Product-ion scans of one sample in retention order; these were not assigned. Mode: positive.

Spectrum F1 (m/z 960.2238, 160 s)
319.2012	2
325.2048	6
327.2179	4
337.1687	5
338.1828	3
339.1840	71
340.1890	20
341.1997	55
342.2028	11
343.2146	4
355.1798	4
357.1971	9
358.1997	4
644.0114	100
645.0144	19

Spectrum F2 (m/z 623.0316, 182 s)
289.9326	5
331.9444	9
351.9512	7
353.9478	4
393.9639	17
413.9723	11
415.9670	13
455.9833	17
457.9792	5
475.9897	19
477.9858	33
478.9864	5
540.0045	89
541.0074	11
558.0152	27
623.0324	100

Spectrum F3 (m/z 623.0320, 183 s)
289.9318	4
291.9263	4
331.9452	8
351.9519	6
393.9649	13
413.9723	10
415.9662	10
455.9832	16
457.9815	4
475.9900	18
477.9856	28
540.0040	79
541.0060	8
558.0144	25
623.0319	100

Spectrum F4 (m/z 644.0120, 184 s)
315.1463	7
325.1695	6
325.2039	78
326.2043	12
327.1468	8
327.1829	14
327.2202	100
328.2199	21
329.2213	6
339.1836	19
340.1874	8
341.2004	29
342.2108	10
343.2151	5
344.2182	7
369.2133	6
502.4907	7
520.5067	7
602.0276	9
644.0102	86

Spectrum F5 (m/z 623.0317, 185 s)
289.9323	7
291.9247	4
329.9477	4
331.9445	11
351.9511	8
353.9483	4
393.9645	18
413.9713	12
415.9661	11
416.9536	4
455.9836	18
457.9783	5
475.9902	19
477.9861	33
478.9852	4
540.0041	84
541.0090	10
558.0148	32
559.0178	4
623.0321	100

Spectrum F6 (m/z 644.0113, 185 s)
215.0432	5
226.9370	5
325.1558	6
325.2029	83
326.2039	15
327.1513	6
327.1853	8
327.2212	100
328.2191	25
329.2344	7
337.1794	5
339.1822	40
340.1920	13
341.1989	32
342.1956	11
343.2120	7
355.1763	6
502.4902	10
602.0182	8
622.0379	8
644.0119	48

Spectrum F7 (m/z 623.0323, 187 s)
269.9247	4
289.9311	5
331.9446	9
351.9503	6
393.9647	18
413.9713	11
415.9662	10
455.9832	17
457.9795	5
475.9905	18
477.9863	33
478.9831	4
540.0042	83
541.0078	10
558.0153	27
623.0322	100

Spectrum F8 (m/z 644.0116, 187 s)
262.2360	10
264.2565	11
280.2479	9
291.0167	6
316.9296	6
325.2036	63
326.2124	24
327.2197	100
328.2274	30
329.2360	7
339.1848	23
340.1880	10
341.1624	6
341.2005	19
343.2156	10
455.9732	7
500.4739	7
503.4977	11
520.5179	7
602.0157	9
622.0321	6
644.0104	61

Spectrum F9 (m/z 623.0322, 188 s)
289.9322	7
290.9177	4
329.9478	4
331.9453	8
333.9395	3
351.9518	8
353.9463	4
393.9633	18
395.9593	4
413.9717	12
415.9659	10
455.9820	16
457.9787	6
475.9905	19
477.9863	33
478.9850	4
540.0038	87
541.0064	9
558.0151	31
559.0164	4
623.0318	100

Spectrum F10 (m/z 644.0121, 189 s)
95.0581	4
262.2354	4
300.9031	5
325.1488	4
325.2054	56
326.2101	11
327.1812	5
327.2200	100
328.2220	32
329.2267	8
339.1821	25
340.1901	9
341.1984	35
342.1508	4
342.2056	5
502.4865	5
503.4943	6
520.5095	9
525.5850	4
540.0074	5
602.0212	10
644.0094	49

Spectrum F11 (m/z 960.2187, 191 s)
323.1819	3
325.2046	10
339.1848	85
340.1887	10
341.1977	49
342.2000	11
343.2159	9
357.1966	12
644.0126	100
645.0167	13
646.0135	3

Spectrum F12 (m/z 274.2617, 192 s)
65.0100	5
84.9315	6
98.9607	6
102.0663	6
106.0590	5
131.0621	6
145.0803	5
158.9079	10
186.9039	5
230.2365	5
254.2358	16
256.2494	9
274.2618	100

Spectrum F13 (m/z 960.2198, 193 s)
325.2078	8
339.1836	75
340.1898	16
341.1995	69
342.1989	13
343.2271	6
357.1992	5
424.9259	4
644.0101	100
645.0099	14
646.0320	5

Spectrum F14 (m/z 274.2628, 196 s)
84.9314	5
88.0484	4
119.0603	4
158.9061	10
176.9188	12
254.2343	6
256.2504	20
274.2605	100

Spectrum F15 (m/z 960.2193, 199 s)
288.9034	4
325.2043	5
327.2188	4
339.1837	80
340.1816	16
341.1991	53
342.2024	7
343.2131	5
355.1761	5
357.1928	12
644.0135	100
645.0156	22
646.0217	6

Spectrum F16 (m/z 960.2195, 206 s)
261.2691	4
325.1980	9
339.1836	71
340.1879	26
341.1982	68
342.2003	7
357.2069	11
644.0145	100
645.0146	9

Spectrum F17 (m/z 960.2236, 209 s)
158.9476	5
325.2102	7
326.2096	5
327.2213	7
339.1848	84
340.1907	28
341.2025	61
342.2019	13
343.2191	8
357.1988	17
644.0138	100
645.0158	22

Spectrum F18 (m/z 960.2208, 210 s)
90.9500	8
171.0228	6
325.1990	8
337.1685	6
339.1321	6
339.1830	97
340.1843	23
341.2002	96
342.1964	9
357.1920	10
358.1940	9
382.8456	6
401.2191	7
644.0115	100
645.0204	22

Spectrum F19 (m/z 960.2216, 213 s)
326.2117	7
327.2199	9
329.1324	5
339.1832	98
340.1898	17
341.1960	53
342.2053	11
343.2180	13
397.1846	5
644.0156	100
645.0162	13
646.0084	7
843.3882	5
882.9778	5

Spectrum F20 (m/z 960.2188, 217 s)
204.0540	5
226.9342	11
327.2211	5
339.1841	86
340.1908	18
341.2014	84
342.2074	10
343.2114	7
357.1981	16
643.9209	6
644.0084	100
645.0159	9

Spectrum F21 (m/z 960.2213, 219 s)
90.9485	5
302.1354	6
337.1717	6
339.1846	65
340.1880	16
341.1999	67
342.1996	9
343.2139	9
615.0229	4
627.7188	4
644.0093	100
645.0134	15
646.0193	4
756.9030	5

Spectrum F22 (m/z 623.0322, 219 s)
289.9308	4
290.9171	4
331.9449	8
351.9528	7
393.9631	18
413.9713	10
415.9671	11
455.9841	15
457.9798	4
475.9898	17
477.9859	30
540.0040	82
541.0065	9
558.0150	28
623.0314	100

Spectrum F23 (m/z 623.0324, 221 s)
289.9323	5
329.9491	4
331.9452	10
351.9541	7
353.9453	4
393.9643	17
413.9720	11
415.9670	11
455.9829	15
457.9819	4
475.9900	16
477.9861	32
478.9818	4
540.0044	84
541.0066	10
558.0148	25
623.0314	100

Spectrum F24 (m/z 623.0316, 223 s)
289.9313	6
290.9166	4
329.9507	4
331.9452	9
351.9538	8
393.9639	17
413.9708	13
415.9662	12
455.9830	16
457.9788	5
475.9902	18
477.9862	32
540.0045	78
541.0074	10
558.0153	25
623.0315	100

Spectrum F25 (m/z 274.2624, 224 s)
70.0335	7
88.0489	13
102.0644	10
105.0435	3
106.0597	8
147.0937	3
158.9074	8
212.2252	6
230.9420	3
250.9247	4
254.2334	6
256.2507	29
257.2542	4
274.2619	100

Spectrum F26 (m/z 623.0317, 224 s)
269.9243	4
287.9370	4
289.9320	8
329.9490	4
331.9447	11
351.9516	7
373.9568	5
393.9637	19
395.9595	4
413.9700	11
415.9675	11
455.9837	18
457.9775	6
475.9890	20
477.9850	33
478.9877	4
540.0040	87
541.0059	11
558.0157	30
623.0318	100

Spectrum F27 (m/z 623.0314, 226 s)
289.9323	5
329.9492	4
331.9451	11
351.9520	10
391.9698	4
393.9641	20
395.9604	5
413.9705	14
415.9671	15
455.9840	18
457.9786	6
475.9895	21
477.9858	35
540.0034	93
541.0067	9
558.0151	28
623.0321	100

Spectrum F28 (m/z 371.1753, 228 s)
81.0408	7
84.9324	7
93.0429	13
183.0177	6
188.0256	14
217.0676	7
229.9090	7
247.9184	9
254.9127	7
263.9316	8
276.9757	8
288.9658	7
311.0810	7
313.9371	7
315.9296	8
325.1328	100
326.1370	15
333.9373	6
339.1544	21
369.1683	13
369.1930	13
371.1738	26

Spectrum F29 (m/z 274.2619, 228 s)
71.0550	2
84.9294	5
88.0490	7
102.0645	5
106.0613	8
131.0618	3
133.0775	5
135.1393	2
147.0575	4
192.9207	2
199.1313	2
212.9329	2
230.9417	5
232.9097	3
254.2368	5
256.2506	23
274.2624	100

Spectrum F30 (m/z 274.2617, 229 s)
84.9333	2
88.0477	8
93.0412	2
102.0649	3
106.0604	10
119.0639	2
158.9095	2
170.9238	2
194.9300	2
230.2299	3
230.9401	2
254.2354	7
255.2371	3
256.2501	15
257.2543	3
272.2550	2
274.2616	100

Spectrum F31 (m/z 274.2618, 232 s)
84.9305	3
87.0130	3
88.0476	16
100.0467	4
102.0640	3
106.0619	4
116.9728	4
145.0812	3
175.0977	3
194.9298	4
210.0910	2
210.9336	4
212.2272	3
230.2338	4
254.2336	10
255.2008	3
256.2495	18
257.2536	4
274.2620	100

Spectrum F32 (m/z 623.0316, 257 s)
269.9244	4
289.9313	6
329.9487	4
331.9450	11
351.9524	10
353.9478	4
393.9648	18
395.9606	4
413.9714	13
415.9672	12
455.9819	19
457.9792	5
475.9904	20
477.9856	33
478.9823	4
540.0041	90
541.0070	10
558.0150	28
623.0318	100

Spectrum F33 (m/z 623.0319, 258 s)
289.9328	5
331.9443	8
351.9519	7
393.9646	14
413.9711	12
415.9660	10
455.9825	15
457.9784	5
475.9911	17
477.9862	33
478.9834	4
540.0038	80
541.0061	10
558.0156	25
623.0325	100

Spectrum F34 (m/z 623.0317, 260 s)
287.9350	4
289.9342	5
331.9444	11
351.9529	6
353.9485	5
393.9644	17
413.9708	12
415.9672	11
455.9845	19
457.9826	4
475.9915	18
477.9858	29
478.9854	4
540.0035	78
541.0071	11
558.0145	26
623.0318	100

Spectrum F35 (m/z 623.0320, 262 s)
289.9311	6
331.9459	10
351.9515	7
393.9648	18
395.9585	4
413.9709	12
415.9668	12
455.9823	18
457.9785	4
475.9899	21
477.9856	29
540.0043	88
541.0079	9
558.0150	28
623.0311	100

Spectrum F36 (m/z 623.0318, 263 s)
289.9330	5
331.9445	10
351.9521	6
393.9644	17
413.9721	13
415.9674	12
455.9837	15
457.9792	5
475.9895	18
477.9851	32
478.9845	4
540.0044	83
541.0080	9
558.0154	27
623.0317	100

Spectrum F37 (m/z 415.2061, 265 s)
91.0257	2
107.0590	11
119.0611	100
120.0646	13
133.0436	2
135.0579	18

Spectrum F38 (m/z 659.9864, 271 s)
338.1770	2
339.1852	29
340.1833	19
340.2789	4
341.1986	100
342.2033	10
343.2139	21
344.2210	7
345.1595	3
345.1917	2
345.2311	14
346.1577	3
357.1958	5
358.1987	3
359.1997	2
361.1855	2
437.1869	4
447.0710	2
514.5046	2
599.2730	3

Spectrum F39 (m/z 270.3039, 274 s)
79.0242	1
84.9323	1
98.9584	1
102.1008	2
107.0623	1
119.0579	1
133.0782	3
145.0809	2
146.0527	1
157.0802	3
159.0987	2
160.9036	1
172.0722	1
184.1876	1
186.2036	31
187.2102	2
192.8965	1
199.1303	1
213.1457	1
226.2401	3
250.9201	1
270.3038	100

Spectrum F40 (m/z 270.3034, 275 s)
99.0177	1
102.1001	6
109.0740	1
114.1003	1
119.0641	1
123.0564	1
135.0602	1
136.9073	1
140.9985	1
158.9080	1
169.0833	1
170.0869	1
171.1002	1
184.1878	3
185.1143	1
186.2036	35
187.2085	4
226.2390	2
270.3033	100

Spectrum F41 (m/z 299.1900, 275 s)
95.0216	64
105.0430	62
119.0609	93
121.0759	45
131.0621	84
133.0769	79
135.0596	51
143.0609	49
145.0810	100
147.0950	71
158.0524	48
159.0967	55
171.0970	67
173.0788	47
175.0923	52
187.0955	59
199.0947	50
211.1298	46
253.1803	51
282.2651	49
284.2818	93
299.1945	49

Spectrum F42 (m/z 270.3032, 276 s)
81.0409	1
85.0710	1
102.1016	3
105.0434	1
107.0572	1
114.1032	1
143.0620	1
157.0815	1
184.1893	2
186.2036	29
187.2109	3
226.2364	1
268.2472	1
270.3035	100

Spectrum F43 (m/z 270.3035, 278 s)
84.9315	1
100.0852	1
100.9984	1
102.1014	3
159.0601	1
184.1865	3
186.2041	37
187.2083	3
213.1476	1
270.3031	100

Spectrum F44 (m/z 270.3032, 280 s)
85.0723	1
102.1016	3
105.0444	1
107.0586	1
184.1869	3
186.2035	37
187.2089	6
226.2388	1
270.3033	100

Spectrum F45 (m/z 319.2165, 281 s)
93.0428	37
105.0436	100
107.0586	62
119.0611	81
121.0777	34
131.0624	39
133.0780	78
143.0651	50
145.0789	74
147.0589	31
147.0948	53
149.0740	29
151.0915	31
157.0789	42
159.0983	37
171.0961	54
173.1123	40
183.0971	30
185.1141	28
203.1268	29
213.1483	30
301.2068	37

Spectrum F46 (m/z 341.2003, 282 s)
135.0927	5
145.9449	4
181.9692	4
183.1027	4
189.1481	6
199.1330	5
206.9096	4
233.0560	5
267.2099	6
275.1396	4
339.1860	15
341.2016	100

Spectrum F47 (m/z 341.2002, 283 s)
81.0411	5
95.0598	5
121.0771	5
123.0166	5
145.0846	4
159.0955	7
175.0909	6
199.9818	6
206.0980	5
218.8934	5
323.1830	7
339.1834	11
341.2008	100

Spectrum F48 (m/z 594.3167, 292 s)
75.0146	12
82.9933	7
98.9560	19
118.9663	6
154.9897	95
173.0024	45
198.0325	6
234.9617	56
252.9754	100
309.1766	6
343.1326	6
379.2550	17
386.8550	7
424.8235	5
551.2758	27
594.3178	11

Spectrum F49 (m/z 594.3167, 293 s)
98.9572	44
107.0620	6
136.9786	12
154.9896	100
155.9928	7
173.0039	24
216.0483	7
216.9493	6
226.9759	6
234.9625	56
251.1117	8
252.9737	80
275.1144	6
299.2845	14
373.1942	8
379.2521	25
397.2655	12
435.2754	5
533.2531	7
534.2634	7
551.2734	30
594.3168	12

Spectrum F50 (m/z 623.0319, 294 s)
289.9322	6
331.9454	9
333.9407	4
351.9514	7
353.9480	5
393.9634	18
413.9718	11
415.9671	11
455.9841	15
457.9791	5
475.9893	17
477.9850	30
540.0038	84
541.0076	10
558.0159	27
623.0312	100

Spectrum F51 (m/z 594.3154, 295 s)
75.0144	7
98.9574	28
136.9745	5
154.9893	76
155.9948	6
173.0057	15
198.0419	6
211.0232	5
216.0462	5
231.0461	5
234.9620	33
250.9197	6
252.9740	100
290.9931	7
299.2839	10
300.2854	5
362.2324	4
379.2513	20
515.2561	5
533.2728	5
551.2739	36
591.3419	4

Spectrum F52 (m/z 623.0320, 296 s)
289.9327	5
329.9486	4
331.9449	10
351.9521	8
393.9644	18
395.9612	5
413.9710	12
415.9671	11
455.9835	16
457.9827	6
475.9903	18
477.9857	30
478.9839	4
540.0046	77
541.0070	9
558.0162	26
623.0318	100

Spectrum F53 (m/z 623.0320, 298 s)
289.9315	7
331.9443	11
351.9519	8
353.9478	4
393.9633	21
395.9610	4
413.9702	14
415.9682	13
455.9832	16
457.9820	6
475.9890	18
477.9854	32
478.9833	4
540.0046	84
541.0060	7
558.0159	27
623.0317	100

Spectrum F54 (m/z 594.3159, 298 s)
85.0741	3
98.9575	21
154.9897	100
155.9936	4
173.0021	29
198.0357	6
216.0474	8
216.9472	3
234.9623	54
235.9632	4
252.9745	90
253.9777	5
299.2834	15
300.2883	5
379.2534	23
380.2565	6
397.2655	13
515.2492	4
533.2636	8
551.2761	24
552.2783	5
594.3185	13

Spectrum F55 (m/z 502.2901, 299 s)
79.0245	6
91.0277	10
95.0563	10
107.0596	15
109.0752	13
119.0622	8
123.0941	8
129.0333	14
131.0602	8
133.0770	20
134.0828	6
135.0947	7
145.0799	9
147.0996	7
149.1114	7
157.0792	6
159.0950	10
203.1608	15
241.1874	6
269.2111	12
361.2667	100
362.2684	30

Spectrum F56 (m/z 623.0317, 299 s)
125.9682	4
269.9246	4
289.9325	6
331.9446	9
333.9413	4
351.9512	7
353.9483	4
373.9571	4
393.9649	20
413.9707	11
415.9666	11
455.9831	17
457.9803	5
475.9901	19
477.9852	31
478.9852	4
540.0039	85
541.0071	10
558.0154	27
623.0323	100

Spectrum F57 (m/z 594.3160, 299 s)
75.0152	4
85.0731	3
98.9582	21
142.0033	2
154.9898	100
173.0019	29
198.0359	5
216.0474	4
234.9619	48
252.9737	77
253.9770	4
296.0219	2
299.2819	14
379.2520	20
380.2563	4
397.2644	9
398.2688	3
515.2515	5
533.2609	8
551.2729	22
552.2780	6
594.3153	10

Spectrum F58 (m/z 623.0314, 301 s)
269.9250	4
289.9315	7
290.9155	4
291.9270	4
331.9449	8
351.9514	7
353.9484	5
393.9643	17
395.9620	3
413.9721	12
415.9673	11
455.9817	16
457.9789	4
475.9901	19
477.9856	33
540.0043	84
541.0068	10
558.0151	28
623.0320	100

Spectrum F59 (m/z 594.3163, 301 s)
75.0141	4
85.0718	3
98.9576	24
142.0044	3
154.9896	100
155.9950	4
173.0021	31
198.0352	6
216.0447	4
234.9617	51
252.9739	82
299.2839	13
300.2885	4
379.2535	19
380.2584	5
397.2644	7
398.2702	3
515.2495	7
533.2636	5
551.2748	24
552.2775	4
594.3141	10

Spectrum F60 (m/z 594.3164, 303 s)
71.0558	3
75.0128	4
98.9580	35
136.9751	4
142.0038	3
154.9892	100
155.9930	9
173.0024	20
198.0357	4
216.0473	5
234.9624	43
252.9743	91
253.9802	3
299.2839	16
379.2526	14
397.2670	6
515.2474	7
533.2588	5
534.2728	4
551.2717	20
552.2739	4
594.3160	11

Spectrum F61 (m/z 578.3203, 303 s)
98.9583	3
107.9929	3
126.0075	31
136.9769	3
154.9901	14
164.0275	16
165.0093	4
182.0391	100
183.0432	6
200.0507	3
243.9980	7
262.0126	26
263.0209	4
280.0197	8
359.1766	3
406.3082	3
542.2974	7
578.3234	11

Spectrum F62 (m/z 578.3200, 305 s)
75.0151	4
108.9828	5
126.0067	17
154.9081	4
164.0264	10
165.0130	10
182.0393	100
234.9801	4
243.9989	5
250.9271	4
262.0117	33
262.9998	4
280.0199	12
309.1216	4
394.8525	4
406.3035	5
542.3001	7
578.3183	15

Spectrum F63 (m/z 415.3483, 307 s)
70.0352	16
98.0337	7
115.0621	100
116.0464	19
119.0621	8
133.0415	9
133.0750	10
141.0398	7
158.0631	8
159.0529	7
212.9901	6
277.1271	6
281.1237	6
294.8907	6
355.1812	9
361.2067	6
361.3119	8
379.3281	15
380.3191	8
397.3300	6
398.3308	8
413.1830	7

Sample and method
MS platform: maXis
Run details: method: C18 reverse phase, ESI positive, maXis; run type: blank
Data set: Sarcophyton coral samples from Palau
Tags: coral
